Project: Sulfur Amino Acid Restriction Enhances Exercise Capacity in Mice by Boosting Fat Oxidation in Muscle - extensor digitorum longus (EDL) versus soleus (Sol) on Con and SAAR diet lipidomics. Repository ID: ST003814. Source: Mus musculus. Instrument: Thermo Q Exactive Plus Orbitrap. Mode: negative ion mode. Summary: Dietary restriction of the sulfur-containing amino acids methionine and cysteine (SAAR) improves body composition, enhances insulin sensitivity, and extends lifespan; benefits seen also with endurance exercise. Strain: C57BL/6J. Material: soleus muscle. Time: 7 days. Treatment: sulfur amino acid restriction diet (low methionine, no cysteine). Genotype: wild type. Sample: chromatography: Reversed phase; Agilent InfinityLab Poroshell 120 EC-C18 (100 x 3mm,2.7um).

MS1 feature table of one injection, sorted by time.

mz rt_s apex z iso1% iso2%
479.323 1201 1.6e5 - - -
415.198 1201 1.5e5 - - -
233.155 1202 7.4e5 - - -
219.855 1202 4.7e5 - - -
345.156 1202 2.9e5 - - -
430.341 1202 1.9e5 - - -
445.244 1202 1.8e5 - - -
433.245 1202 1.8e5 - - -
449.240 1202 1.7e5 - - -
405.286 1202 1.6e5 - - -
433.208 1202 1.5e5 - - -
419.229 1202 1.5e5 - - -
476.338 1202 1.4e5 - - -
459.224 1202 1.4e5 - - -
341.109 1203 4.4e5 - - -
962.596 1203 2.6e5 1 60 -
403.198 1203 2.3e5 - - -
209.067 1203 1.9e5 - - -
461.240 1203 1.7e5 - - -
431.229 1205 2.8e5 - - -
432.340 1205 2.1e5 - - -
605.624 1206 3.5e5 1 47 -
787.828 1209 3.1e5 - - -
801.843 1209 2.2e5 1 59 -
944.756 1212 6.7e5 1 68 30
967.797 1212 2.1e5 1 75 -
943.751 1213 5.1e5 - - -
788.831 1213 1.7e5 - - -
968.757 1213 1.5e5 - - -
867.722 1214 5.7e5 1 63 37
891.766 1216 3.6e5 1 55 -
449.293 1219 2.3e5 1 42 -
619.641 1219 2.2e5 1 45 -
725.642 1219 1.5e5 - - -
893.737 1220 1.2e6 1 60 45
917.782 1220 9.2e5 1 64 19
967.752 1220 2.2e5 - - -
991.796 1220 1.5e5 1 67 -
747.985 1220 1.4e5 - - -
451.290 1223 1.8e5 - - -
509.314 1223 1.8e5 - - -
943.797 1226 9.5e5 1 70 24
423.260 1226 1.5e5 - - -
969.813 1230 1.8e5 1 71 -
990.627 1231 2.8e5 1 57 -
815.859 1231 1.5e5 1 61 -
789.691 1234 5.4e5 1 51 -
945.768 1235 1.3e6 - - -
633.656 1235 7.3e5 1 47 13
972.788 1237 4.9e5 1 73 22
907.753 1237 1.8e5 1 68 -
971.783 1238 3.0e5 - - -
969.763 1238 1.7e5 - - -
671.562 1240 3.0e5 1 39 -
933.768 1240 2.8e5 1 89 68
895.753 1244 8.5e5 1 73 47
647.672 1252 4.3e5 - - -
